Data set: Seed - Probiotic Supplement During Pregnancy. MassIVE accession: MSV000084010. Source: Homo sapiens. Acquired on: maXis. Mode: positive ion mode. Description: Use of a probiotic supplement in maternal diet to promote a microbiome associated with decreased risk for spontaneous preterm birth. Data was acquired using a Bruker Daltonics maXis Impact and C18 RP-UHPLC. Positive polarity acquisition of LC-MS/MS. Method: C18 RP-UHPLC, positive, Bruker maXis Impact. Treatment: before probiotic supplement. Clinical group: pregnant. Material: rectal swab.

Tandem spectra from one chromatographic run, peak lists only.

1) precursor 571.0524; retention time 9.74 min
(119.953 1)
(174.070 2)
(203.091 1)
(204.087 2)
(247.043 2)
(249.062 2)
(305.089 2)
(307.099 2)
(363.132 2)
(365.141 2)
(423.193 2)
(447.291 2)
(563.379 2)
(571.052 100)

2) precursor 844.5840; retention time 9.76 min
(843.578 9)
(844.078 9)
(844.584 100)
(844.950 1)

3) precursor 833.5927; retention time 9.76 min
(115.073 35)
(117.089 82)
(157.101 37)
(157.120 38)
(175.131 66)
(186.123 37)
(233.172 37)
(389.250 81)
(447.293 100)
(448.294 29)
(505.335 86)
(563.380 65)
(621.417 80)
(679.461 68)
(737.504 63)
(795.542 45)
(830.062 41)
(830.565 29)

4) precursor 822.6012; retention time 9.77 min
(87.042 33)
(99.079 30)
(101.095 10)
(108.083 81)
(115.073 39)
(117.089 100)
(137.105 47)
(157.120 33)
(166.127 21)
(175.130 91)
(176.134 11)
(231.155 8)
(233.173 54)
(234.176 11)
(291.214 18)
(309.229 11)
(367.267 14)
(425.311 17)

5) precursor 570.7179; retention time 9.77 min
(161.009 1)
(174.071 2)
(175.071 2)
(191.018 2)
(203.089 1)
(233.114 2)
(249.053 2)
(389.259 1)
(505.333 2)
(539.268 1)
(541.264 1)
(563.380 1)
(570.718 100)

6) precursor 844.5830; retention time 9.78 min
(843.577 8)
(844.078 8)
(844.427 1)
(844.584 100)
(844.871 1)

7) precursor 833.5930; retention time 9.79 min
(99.078 29)
(117.088 71)
(157.102 39)
(157.120 42)
(175.130 63)
(186.122 48)
(233.173 35)
(389.251 81)
(447.293 100)
(505.337 79)
(563.378 82)
(621.419 65)
(679.463 75)
(737.504 70)
(738.511 30)
(795.544 47)
(830.063 75)
(830.562 54)

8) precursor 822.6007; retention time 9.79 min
(87.042 20)
(97.063 10)
(99.078 31)
(108.084 67)
(115.074 50)
(117.088 96)
(137.104 40)
(157.120 48)
(166.125 24)
(175.131 100)
(176.135 15)
(215.162 10)
(231.155 9)
(233.172 44)
(291.213 14)
(309.226 11)
(367.271 18)
(425.308 12)

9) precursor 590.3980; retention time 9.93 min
(174.070 2)
(177.128 3)
(247.052 2)
(307.100 2)
(365.142 4)
(563.385 2)
(590.399 100)

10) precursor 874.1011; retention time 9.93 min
(284.805 1)
(389.254 1)
(447.286 1)
(872.093 1)
(872.440 1)
(872.598 14)
(874.106 100)

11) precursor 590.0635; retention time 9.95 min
(117.957 3)
(154.055 1)
(174.068 1)
(177.127 2)
(203.087 1)
(232.109 1)
(247.043 1)
(251.059 1)
(307.101 1)
(337.110 2)
(590.064 100)

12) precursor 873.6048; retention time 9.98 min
(117.089 1)
(873.604 100)

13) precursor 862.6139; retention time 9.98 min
(117.089 84)
(157.120 45)
(175.130 52)
(186.121 32)
(233.173 44)
(331.209 35)
(389.248 81)
(447.291 100)
(505.334 79)
(563.377 66)
(621.422 67)
(622.424 36)
(679.459 56)
(737.502 53)
(795.546 51)
(853.589 33)
(859.081 66)
(859.583 45)

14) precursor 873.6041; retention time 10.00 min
(872.596 8)
(873.097 6)
(873.435 1)
(873.604 100)

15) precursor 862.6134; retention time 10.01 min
(117.089 100)
(157.101 47)
(157.119 40)
(175.131 66)
(186.122 63)
(233.172 42)
(389.251 86)
(447.292 88)
(505.335 92)
(563.379 73)
(621.420 82)
(679.461 81)
(680.468 34)
(737.504 67)
(795.547 65)
(853.582 34)
(859.080 72)
(859.585 47)

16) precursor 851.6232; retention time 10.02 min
(87.042 30)
(99.079 23)
(108.083 73)
(115.073 37)
(117.089 100)
(137.104 27)
(157.120 38)
(159.135 7)
(166.126 19)
(173.113 9)
(175.130 86)
(176.133 8)
(233.173 41)
(251.183 13)
(291.214 14)
(309.228 11)
(367.266 14)
(425.307 15)

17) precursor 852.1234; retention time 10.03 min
(87.042 27)
(99.078 26)
(108.084 72)
(115.074 40)
(117.089 98)
(118.091 9)
(137.105 46)
(157.120 34)
(159.137 7)
(166.126 19)
(175.131 100)
(176.134 13)
(215.160 8)
(233.172 44)
(234.176 8)
(291.214 13)
(309.227 12)
(425.311 12)

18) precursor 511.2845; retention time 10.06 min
(119.952 8)
(142.937 100)
(144.932 8)
(285.810 6)
(307.803 6)
(318.791 25)
(319.794 6)
(334.806 7)
(336.800 13)
(363.787 20)
(364.792 9)
(381.802 10)
(408.789 24)
(426.795 7)
(453.783 13)
(471.794 9)

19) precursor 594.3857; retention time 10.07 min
(82.942 5)
(142.937 100)
(157.101 8)
(203.088 6)
(207.014 5)
(247.046 6)
(249.065 11)
(307.104 9)
(365.144 14)
(389.253 7)
(503.316 5)
(506.347 6)
(511.280 6)
(566.389 6)
(590.396 9)
(590.737 17)
(591.067 63)
(591.403 20)

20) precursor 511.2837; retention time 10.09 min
(142.936 100)
(289.789 8)
(316.787 5)
(318.789 27)
(319.796 10)
(336.799 16)
(337.812 5)
(361.793 8)
(363.791 24)
(381.800 10)
(404.793 5)
(408.785 15)
(426.798 11)
(453.785 6)
(489.805 5)

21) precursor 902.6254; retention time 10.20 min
(99.079 1)
(115.962 1)
(175.130 1)
(244.162 1)
(273.184 1)
(505.325 1)
(679.468 1)
(900.294 1)
(902.626 100)

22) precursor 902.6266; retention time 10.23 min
(157.121 1)
(389.250 1)
(447.288 1)
(505.335 1)
(621.417 1)
(679.455 1)
(795.534 1)
(902.625 100)

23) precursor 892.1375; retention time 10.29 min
(99.079 29)
(115.073 37)
(117.089 97)
(157.101 38)
(157.120 33)
(175.130 67)
(186.121 78)
(215.145 29)
(233.174 51)
(389.252 78)
(447.293 100)
(505.337 79)
(563.376 91)
(621.421 85)
(679.463 75)
(737.508 74)
(795.548 72)
(853.588 40)

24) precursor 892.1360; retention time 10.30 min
(99.078 40)
(115.073 41)
(117.089 87)
(157.101 33)
(157.120 48)
(175.132 96)
(186.123 55)
(389.251 100)
(447.293 93)
(505.333 97)
(563.376 62)
(619.403 35)
(621.421 90)
(622.420 38)
(679.460 74)
(737.502 77)
(795.551 50)
(853.589 43)

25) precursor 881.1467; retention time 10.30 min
(87.043 23)
(97.063 11)
(99.077 22)
(101.093 14)
(108.083 55)
(115.074 53)
(117.088 100)
(137.105 26)
(157.120 44)
(158.123 12)
(166.124 15)
(173.113 13)
(175.130 81)
(176.133 17)
(233.172 37)
(309.224 14)
(367.269 16)
(368.270 11)

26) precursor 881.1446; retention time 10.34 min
(87.042 22)
(99.078 23)
(101.095 7)
(108.083 41)
(115.074 35)
(117.088 100)
(117.958 6)
(137.103 21)
(157.119 38)
(166.124 21)
(173.117 12)
(175.130 61)
(204.150 9)
(233.173 36)
(291.216 18)
(309.224 11)
(367.262 12)
(425.309 9)

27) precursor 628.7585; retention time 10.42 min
(115.961 2)
(117.958 3)
(174.068 3)
(203.091 2)
(249.062 3)
(266.999 3)
(285.006 3)
(621.420 3)
(628.760 100)

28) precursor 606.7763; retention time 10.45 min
(87.043 58)
(99.079 31)
(108.082 49)
(115.072 54)
(115.963 30)
(117.089 100)
(117.956 29)
(157.121 45)
(175.130 53)
(177.123 31)
(233.170 44)
(604.410 26)

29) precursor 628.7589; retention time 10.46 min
(115.961 1)
(117.959 1)
(174.068 1)
(186.119 1)
(189.005 1)
(204.087 1)
(232.114 1)
(249.056 1)
(261.131 1)
(355.067 1)
(357.068 1)
(389.254 1)
(423.193 1)
(505.335 1)
(563.367 1)
(597.314 1)
(621.418 1)
(628.759 100)

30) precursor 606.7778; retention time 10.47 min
(79.062 22)
(87.042 86)
(99.080 23)
(115.073 87)
(117.088 100)
(117.957 63)
(157.119 69)
(175.131 62)
(233.172 48)
(355.072 35)
(505.332 20)
(603.419 23)

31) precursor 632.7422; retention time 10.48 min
(99.078 3)
(115.961 2)
(117.959 3)
(247.048 3)
(249.059 4)
(251.055 3)
(252.856 3)
(423.182 4)
(505.334 3)
(563.372 2)
(621.420 3)
(622.426 2)
(628.768 4)
(629.090 30)
(629.428 100)
(629.764 63)
(630.100 21)
(630.434 13)

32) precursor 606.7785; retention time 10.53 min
(76.930 8)
(79.062 12)
(87.042 44)
(97.064 13)
(99.078 30)
(108.082 13)
(115.072 35)
(115.960 20)
(117.089 100)
(117.957 11)
(137.105 8)
(157.121 21)
(175.131 48)
(176.135 14)
(233.174 18)
(355.068 10)

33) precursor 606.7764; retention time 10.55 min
(79.063 10)
(87.042 39)
(99.077 36)
(108.084 13)
(115.074 41)
(115.960 11)
(117.089 100)
(117.958 15)
(157.120 29)
(166.125 9)
(173.114 9)
(175.132 60)
(176.135 10)
(233.173 19)
(309.226 9)
(367.275 7)

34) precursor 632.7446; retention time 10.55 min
(174.072 3)
(191.019 4)
(203.091 3)
(247.044 2)
(249.058 2)
(365.145 3)
(447.295 2)
(505.338 3)
(563.372 2)
(597.312 2)
(621.417 3)
(628.761 5)
(629.094 35)
(629.428 100)
(629.762 59)
(630.096 24)
(630.431 5)

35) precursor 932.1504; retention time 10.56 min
(117.089 2)
(190.896 1)
(215.161 1)
(337.104 1)
(563.373 1)
(680.462 1)
(737.504 1)
(930.643 4)
(932.149 100)

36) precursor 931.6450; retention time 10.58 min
(119.954 1)
(795.538 1)
(931.648 100)

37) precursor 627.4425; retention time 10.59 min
(117.088 5)
(155.074 7)
(174.070 12)
(203.087 6)
(223.065 5)
(232.114 9)
(233.110 9)
(249.064 4)
(262.129 5)
(365.149 5)
(447.290 8)
(477.988 4)
(479.991 5)
(505.330 6)
(542.006 9)
(560.027 4)
(624.034 100)
(625.037 17)

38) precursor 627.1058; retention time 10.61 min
(115.961 4)
(117.090 6)
(157.123 3)
(174.069 5)
(203.091 6)
(232.112 6)
(261.135 8)
(262.128 3)
(307.101 4)
(355.066 3)
(438.288 3)
(447.292 3)
(496.333 4)
(542.008 7)
(560.025 5)
(623.033 7)
(624.034 100)
(625.038 15)

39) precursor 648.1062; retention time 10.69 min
(99.078 2)
(115.962 4)
(117.958 4)
(175.062 2)
(233.110 2)
(261.137 2)
(337.104 39)
(338.100 5)
(365.142 2)
(368.193 2)
(389.249 2)
(407.141 2)
(483.225 2)
(648.106 100)

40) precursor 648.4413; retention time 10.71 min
(115.964 2)
(117.960 2)
(119.955 2)
(204.088 1)
(247.048 1)
(290.154 1)
(337.102 26)
(338.108 4)
(438.284 2)
(496.333 1)
(621.425 2)
(622.422 1)
(648.443 100)

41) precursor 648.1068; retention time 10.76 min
(115.962 1)
(117.087 1)
(117.956 1)
(175.069 1)
(175.132 1)
(203.091 1)
(232.111 1)
(247.044 1)
(337.103 10)
(338.104 2)
(365.141 1)
(409.263 1)
(447.292 1)
(458.310 1)
(467.307 1)
(563.382 1)
(621.411 1)
(648.107 100)

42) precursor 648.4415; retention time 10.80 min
(174.070 1)
(175.132 1)
(233.111 1)
(337.103 5)
(338.106 1)
(389.253 1)
(467.310 1)
(496.329 1)
(505.342 1)
(563.380 1)
(621.417 1)
(648.442 100)

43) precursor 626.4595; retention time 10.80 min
(393.974 2)
(394.977 3)
(456.992 3)
(476.995 2)
(477.992 3)
(478.990 4)
(540.008 2)
(541.008 14)
(542.009 3)
(559.023 3)
(622.038 3)
(623.031 100)
(624.035 28)

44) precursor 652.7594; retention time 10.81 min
(115.963 5)
(117.957 8)
(247.044 14)
(307.102 7)
(337.103 100)
(338.106 14)
(365.144 5)
(447.292 8)
(481.232 5)
(505.330 6)
(563.375 6)
(621.420 11)
(648.773 12)
(649.111 79)
(649.445 61)
(649.784 25)
(650.116 6)
(652.767 11)

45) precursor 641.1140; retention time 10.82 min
(117.089 54)
(313.199 38)
(351.224 40)
(371.239 39)
(380.243 64)
(380.745 45)
(389.250 65)
(409.266 81)
(438.286 100)
(438.786 53)
(447.292 86)
(467.307 86)
(467.809 36)
(496.330 54)
(496.829 31)
(525.349 33)
(525.851 33)
(563.380 35)

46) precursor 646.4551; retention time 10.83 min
(117.088 36)
(174.070 30)
(175.067 26)
(232.114 44)
(233.111 29)
(337.102 100)
(351.226 24)
(380.249 24)
(389.253 66)
(409.272 66)
(438.287 44)
(447.289 58)
(496.329 30)
(505.333 27)
(563.376 36)
(621.415 34)
(643.120 28)
(643.436 30)

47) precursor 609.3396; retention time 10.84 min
(115.962 4)
(119.953 3)
(223.060 4)
(607.326 32)
(609.341 100)

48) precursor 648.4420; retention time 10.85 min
(117.087 1)
(249.061 1)
(337.104 4)
(389.249 1)
(447.290 1)
(505.335 1)
(621.418 1)
(648.441 100)

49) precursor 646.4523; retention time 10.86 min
(174.070 69)
(186.123 27)
(203.091 49)
(233.108 28)
(261.132 30)
(331.208 25)
(337.101 100)
(380.244 36)
(409.762 31)
(429.283 30)
(438.284 29)
(447.292 70)
(467.304 40)
(496.327 52)
(505.329 51)
(539.273 36)
(563.375 49)
(621.425 36)

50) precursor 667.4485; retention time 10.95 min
(115.962 5)
(117.958 6)
(174.071 3)
(203.094 4)
(204.088 4)
(232.115 2)
(249.065 3)
(261.136 3)
(525.354 2)
(571.842 3)
(648.106 14)
(648.441 10)
(648.773 4)
(649.107 3)
(667.453 100)

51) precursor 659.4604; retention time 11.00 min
(255.156 7)
(351.223 9)
(365.136 8)
(371.232 5)
(380.246 12)
(389.254 6)
(408.263 10)
(409.268 8)
(409.766 7)
(437.280 13)
(439.297 8)
(445.281 10)
(447.287 5)
(466.296 9)
(467.311 6)
(526.354 8)
(657.437 100)
(657.774 92)

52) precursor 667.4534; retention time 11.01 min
(115.960 1)
(117.959 1)
(190.901 1)
(337.098 1)
(365.130 1)
(409.271 1)
(467.310 1)
(496.834 1)
(648.103 2)
(648.438 1)
(648.776 1)
(664.453 1)
(667.453 100)

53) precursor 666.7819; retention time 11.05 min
(115.961 2)
(117.086 3)
(191.022 2)
(365.145 5)
(380.231 2)
(438.293 3)
(447.291 4)
(467.317 2)
(524.347 2)
(603.408 2)
(621.423 4)
(648.107 2)
(648.445 5)
(648.787 3)
(664.463 3)
(666.784 100)

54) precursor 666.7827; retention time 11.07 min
(129.984 2)
(337.105 2)
(389.247 4)
(410.260 2)
(438.293 3)
(438.794 2)
(447.294 2)
(467.300 2)
(505.340 2)
(524.848 2)
(621.416 2)
(648.107 2)
(663.455 2)
(666.782 100)

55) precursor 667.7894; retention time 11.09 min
(666.784 7)
(667.116 8)
(667.454 88)
(667.655 1)
(667.789 100)
(667.919 1)
(668.003 1)
(668.123 60)

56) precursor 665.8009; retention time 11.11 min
(117.089 82)
(337.101 91)
(371.242 52)
(389.251 79)
(409.269 100)
(409.767 55)
(437.286 58)
(438.280 64)
(438.791 65)
(447.291 96)
(495.318 61)
(505.335 79)
(609.339 65)
(621.409 71)
(622.442 48)
(663.112 49)
(663.467 98)

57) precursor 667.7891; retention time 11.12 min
(666.780 3)
(667.116 4)
(667.454 91)
(667.644 1)
(667.789 100)
(668.122 64)

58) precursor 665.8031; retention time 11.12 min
(117.087 36)
(175.130 33)
(351.220 35)
(389.256 63)
(409.264 34)
(438.285 47)
(447.292 100)
(467.308 78)
(467.812 55)
(496.836 34)
(505.337 46)
(563.372 55)
(621.418 46)
(648.102 34)
(662.475 34)
(663.474 77)

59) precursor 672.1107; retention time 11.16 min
(667.462 2)
(667.784 8)
(668.123 26)
(668.458 100)
(668.793 96)
(669.127 52)
(669.457 12)
(669.795 5)
(670.127 3)
(672.115 16)

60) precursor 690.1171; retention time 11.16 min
(90.973 3)
(129.986 2)
(330.838 5)
(666.789 3)
(667.112 3)
(667.454 81)
(667.790 100)
(667.930 3)
(668.124 58)
(668.456 24)
(668.793 11)
(669.117 5)
(686.460 10)
(686.799 8)
(687.132 6)
(687.479 4)

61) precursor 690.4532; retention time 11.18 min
(290.152 2)
(330.846 2)
(337.100 3)
(667.453 76)
(667.790 100)
(667.883 3)
(668.125 61)
(668.457 28)
(668.788 8)
(669.136 4)
(672.123 2)
(686.797 4)
(687.135 9)
(687.445 5)
(687.818 4)
(688.125 2)
(688.439 3)

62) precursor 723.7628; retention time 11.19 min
(372.969 2)
(667.454 54)
(667.791 65)
(668.125 38)
(668.452 14)
(668.799 4)
(685.313 3)
(685.439 100)
(686.444 31)
(687.439 7)

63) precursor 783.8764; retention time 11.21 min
(119.954 3)
(226.945 2)
(667.460 9)
(667.792 11)
(668.131 10)
(668.454 6)
(764.193 5)
(764.539 6)
(764.858 5)
(781.202 4)
(782.196 3)
(783.874 100)

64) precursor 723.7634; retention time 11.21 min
(667.454 10)
(667.787 12)
(668.125 10)
(668.458 5)
(685.438 100)
(686.441 38)
(687.445 7)

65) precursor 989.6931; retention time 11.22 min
(667.446 3)
(667.790 3)
(668.119 3)
(989.687 100)

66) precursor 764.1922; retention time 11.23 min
(101.070 5)
(252.864 4)
(667.456 14)
(667.792 10)
(668.118 9)
(686.125 3)
(711.146 4)
(761.163 3)
(764.190 100)

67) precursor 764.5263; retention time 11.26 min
(667.455 10)
(667.787 13)
(668.119 10)
(668.461 6)
(764.526 100)

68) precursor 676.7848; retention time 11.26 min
(129.985 7)
(216.917 5)
(218.912 6)
(337.103 15)
(338.105 6)
(365.135 32)
(366.137 14)
(379.236 5)
(408.264 5)
(437.281 6)
(445.281 10)
(495.313 5)
(621.419 6)
(661.786 7)
(673.131 6)
(676.785 100)

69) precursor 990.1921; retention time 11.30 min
(129.987 4)
(990.190 100)

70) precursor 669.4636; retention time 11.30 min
(667.454 87)
(667.788 100)

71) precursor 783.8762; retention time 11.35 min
(129.985 2)
(158.963 1)
(216.921 2)
(226.948 2)
(667.458 2)
(668.137 2)
(687.473 1)
(764.569 1)
(781.190 2)
(782.195 2)
(783.874 100)

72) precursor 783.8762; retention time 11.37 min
(265.960 2)
(365.134 1)
(667.456 2)
(667.795 1)
(687.475 1)
(764.195 2)
(781.185 2)
(782.180 1)
(783.876 100)

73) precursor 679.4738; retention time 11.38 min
(129.984 7)
(337.101 13)
(365.135 32)
(409.265 11)
(437.284 5)
(438.283 5)
(447.295 9)
(467.304 7)
(467.810 5)
(495.325 5)
(496.333 7)
(525.348 5)
(641.442 5)
(661.792 8)
(676.786 73)
(677.120 100)
(677.453 48)
(677.788 28)

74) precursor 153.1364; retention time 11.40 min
(96.078 7)
(111.089 5)
(112.099 5)
(125.106 14)
(153.137 100)
